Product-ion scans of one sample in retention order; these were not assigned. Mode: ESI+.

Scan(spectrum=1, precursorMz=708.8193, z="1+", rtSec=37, data={232.9081: 999, 300.8953: 808, 362.8597: 522, 368.8829: 468, 390.8544: 361, 164.9205: 347, 322.8664: 299, 436.8709: 292, 430.8477: 241, 480.8285: 184, 458.8418: 171, 412.8354: 164, 548.8080: 160, 90.9772: 101})

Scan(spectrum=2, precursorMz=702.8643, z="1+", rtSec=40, data={226.9516: 999, 158.9642: 544, 90.9772: 417, 362.9267: 229, 294.9390: 55, 430.9143: 55})

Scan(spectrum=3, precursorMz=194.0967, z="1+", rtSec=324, data={194.0969: 999, 135.0442: 159, 120.0811: 29, 107.0494: 12, 176.0711: 7})

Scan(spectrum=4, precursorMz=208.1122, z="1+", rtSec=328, data={208.1123: 999, 84.9604: 506, 143.9969: 264, 102.9707: 167, 120.9812: 121, 125.9864: 69, 167.0130: 55, 162.0073: 37, 149.0599: 18, 138.9916: 18})

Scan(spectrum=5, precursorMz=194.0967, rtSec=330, data={194.0961: 999, 135.0442: 275, 107.0497: 25, 179.1308: 23, 170.9728: 10, 141.9701: 10, 101.0963: 7, 176.0706: 6, 179.0729: 6})

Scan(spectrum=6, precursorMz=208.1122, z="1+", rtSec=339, data={208.1123: 999, 84.9603: 598, 143.9969: 343, 102.9707: 197, 120.9811: 169, 125.9864: 93, 167.0129: 67, 162.0076: 46, 149.0598: 24, 138.9914: 22})

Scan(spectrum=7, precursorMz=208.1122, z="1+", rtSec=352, data={208.1123: 999, 84.9603: 512, 143.9969: 294, 102.9707: 158, 120.9811: 131, 125.9865: 88, 167.0130: 64, 162.0074: 40, 138.9915: 18, 149.0597: 12})

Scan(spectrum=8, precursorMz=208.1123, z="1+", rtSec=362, data={208.1123: 999, 84.9603: 463, 143.9969: 272, 102.9707: 154, 120.9811: 116, 125.9865: 77, 167.0127: 55, 162.0073: 41, 149.0598: 16, 138.9917: 15})

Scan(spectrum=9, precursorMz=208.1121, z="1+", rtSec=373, data={208.1123: 999, 84.9604: 195, 143.9969: 114, 102.9707: 59, 120.9812: 51, 125.9864: 32, 167.0130: 26, 162.0074: 16, 138.9918: 8, 193.0887: 8, 149.0598: 5})

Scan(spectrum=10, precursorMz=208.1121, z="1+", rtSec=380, data={208.1125: 999, 84.9604: 725, 143.9969: 403, 102.9707: 229, 120.9812: 200, 125.9865: 105, 167.0130: 81, 162.0074: 60, 148.0754: 36, 138.9915: 34, 149.0601: 19})

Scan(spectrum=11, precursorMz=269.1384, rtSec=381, data={237.1122: 999, 177.0911: 855, 191.1069: 720, 205.0861: 718, 209.1172: 674, 269.1354: 644, 149.0963: 266, 159.0806: 236, 163.0755: 205, 131.0858: 205, 219.1018: 176, 155.0631: 165, 111.0445: 157, 251.1472: 153})

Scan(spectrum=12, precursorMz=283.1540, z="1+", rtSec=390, data={181.0860: 999, 223.1329: 924, 265.1432: 864, 125.0964: 741, 238.0804: 723, 205.1226: 648, 113.0601: 639, 283.1524: 638, 107.0860: 541, 240.0963: 483, 191.0705: 481, 225.1122: 469, 233.1172: 444, 163.0754: 416})

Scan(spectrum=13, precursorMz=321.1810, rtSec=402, data={289.1548: 999, 150.0551: 513, 272.1282: 487, 138.0915: 287, 122.0604: 265, 304.1559: 252, 303.1606: 235, 97.0654: 191, 257.1280: 189, 164.0707: 188, 279.1341: 177, 244.1331: 176, 243.1384: 166, 140.1072: 145})

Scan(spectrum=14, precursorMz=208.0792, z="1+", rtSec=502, data={84.9603: 999, 208.0793: 794, 143.9969: 590, 102.9707: 344, 120.9811: 282, 125.9864: 167, 167.0129: 118, 162.0074: 83, 138.9917: 32, 166.0322: 25, 120.0809: 23, 149.0601: 22})

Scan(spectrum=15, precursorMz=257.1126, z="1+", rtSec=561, data={257.1130: 999, 120.9881: 88, 240.2332: 69, 109.1017: 59, 81.0704: 57, 97.0649: 55, 120.0943: 54, 105.0338: 49, 84.0506: 47, 153.1273: 46, 194.8689: 45})

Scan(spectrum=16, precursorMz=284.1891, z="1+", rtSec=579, data={269.2586: 999, 260.8140: 885, 112.0534: 806, 109.1021: 786})

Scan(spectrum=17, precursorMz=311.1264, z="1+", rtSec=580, data={311.1265: 999, 142.9387: 815, 209.1175: 44, 237.1123: 39, 123.0806: 28, 99.0807: 27})

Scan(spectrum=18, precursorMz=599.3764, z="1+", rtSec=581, data={311.1265: 999, 316.1933: 470, 142.9387: 315, 284.1888: 103, 352.1544: 65, 142.0474: 36, 90.8860: 29})

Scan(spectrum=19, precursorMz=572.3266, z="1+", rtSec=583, data={289.1444: 999, 120.9569: 464, 330.1714: 121, 215.1284: 106, 283.2628: 76, 420.1194: 56, 135.9760: 45, 140.1587: 42})

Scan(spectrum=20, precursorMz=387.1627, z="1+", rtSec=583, data={341.1305: 999, 190.9536: 942, 172.9431: 598, 364.1472: 270, 359.1422: 190, 323.1199: 187, 213.9692: 116, 195.9600: 93, 154.9326: 81, 147.0116: 66, 208.9634: 54, 105.0740: 47, 346.1374: 43, 98.9847: 43})

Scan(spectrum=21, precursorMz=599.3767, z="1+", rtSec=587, data={311.1268: 999, 316.1942: 414, 142.9388: 324, 284.1895: 95, 167.9786: 53, 260.9662: 52, 240.1210: 50, 278.0968: 50, 248.8151: 48})

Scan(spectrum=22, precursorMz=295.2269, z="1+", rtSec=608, data={295.2256: 999, 149.1327: 599, 109.1016: 368, 277.2166: 244, 90.9773: 225, 95.0860: 187, 107.0861: 141, 121.1015: 132, 137.0966: 124, 135.1172: 121, 232.0766: 114, 123.0812: 111, 81.0704: 107, 99.0809: 96})

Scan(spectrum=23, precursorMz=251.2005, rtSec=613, data={167.0856: 999, 223.0754: 914, 195.0806: 797, 178.0778: 188, 179.0856: 166, 233.0598: 156, 205.0623: 92, 177.0699: 83, 165.0699: 79, 181.0648: 76, 152.0621: 62, 194.0727: 50, 153.0700: 49, 145.0285: 46})

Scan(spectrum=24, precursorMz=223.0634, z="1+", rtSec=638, data={223.0640: 999, 149.0234: 231, 207.0319: 133, 208.1105: 127, 91.0577: 66, 209.0116: 56, 177.0547: 27})

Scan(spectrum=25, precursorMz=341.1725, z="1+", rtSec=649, data={264.1497: 999, 95.0859: 956, 229.0894: 901, 296.2953: 764, 299.2005: 635, 165.1280: 587, 238.1105: 530, 308.3248: 517})

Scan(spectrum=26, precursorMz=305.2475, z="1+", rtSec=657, data={305.2431: 999, 287.2372: 634, 179.1433: 535, 269.2272: 191, 95.0862: 172, 109.1017: 157, 123.1172: 131, 121.1016: 119, 107.0862: 116, 217.1954: 112, 135.1171: 106, 161.1330: 106, 81.0707: 102, 288.1917: 90})

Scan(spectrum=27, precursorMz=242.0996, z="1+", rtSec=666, data={242.0999: 999, 236.9406: 17})

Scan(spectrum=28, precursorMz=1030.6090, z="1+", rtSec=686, data={237.1122: 999, 293.1751: 661, 703.4060: 387, 209.1171: 338, 995.5689: 243, 181.0499: 120, 377.7179: 62, 358.3582: 61, 189.9970: 59, 353.4236: 57, 203.8202: 55})

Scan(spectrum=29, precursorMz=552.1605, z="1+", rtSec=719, data={295.0669: 999, 369.0859: 798, 299.0616: 788, 223.0639: 708, 225.0428: 425, 283.0307: 300, 239.0589: 300, 313.0780: 262, 297.0820: 223, 227.0219: 161, 91.0579: 153, 285.0466: 114, 268.9783: 111, 167.0557: 93})

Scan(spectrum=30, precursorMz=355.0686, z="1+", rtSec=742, data={91.0580: 999, 355.0699: 763, 285.0098: 642, 303.0190: 243, 268.9792: 167, 114.0740: 159, 266.9998: 75})

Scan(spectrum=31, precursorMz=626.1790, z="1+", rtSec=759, data={369.0860: 999, 295.0673: 507, 299.0609: 470, 355.0701: 419, 91.0580: 377, 223.0637: 294, 225.0434: 261, 285.0102: 247, 371.1021: 167, 443.1046: 145, 283.0312: 139, 313.0775: 114, 167.0557: 99, 105.0735: 97})

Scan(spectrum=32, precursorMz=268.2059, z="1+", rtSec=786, data={268.2059: 999, 98.9847: 202, 90.9772: 122, 221.9079: 40, 220.8842: 31, 172.9774: 30, 80.9484: 28, 158.9641: 21, 220.9050: 17, 244.9816: 14, 193.9122: 13, 119.9517: 11})

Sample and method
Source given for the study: environmental samples
Mass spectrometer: Q Exactive
Study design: Marine dissolved organic matter from surface seawater at a pier was analysed by two-dimensional LC-MS/MS. Fractions from the first-dimension separation and pooled samples were measured, with blanks for background.
Material: seawater dissolved organic matter
Setting: surface seawater, pier
Method: acidic mobile phase
Title: 2D-DOM I
Tags: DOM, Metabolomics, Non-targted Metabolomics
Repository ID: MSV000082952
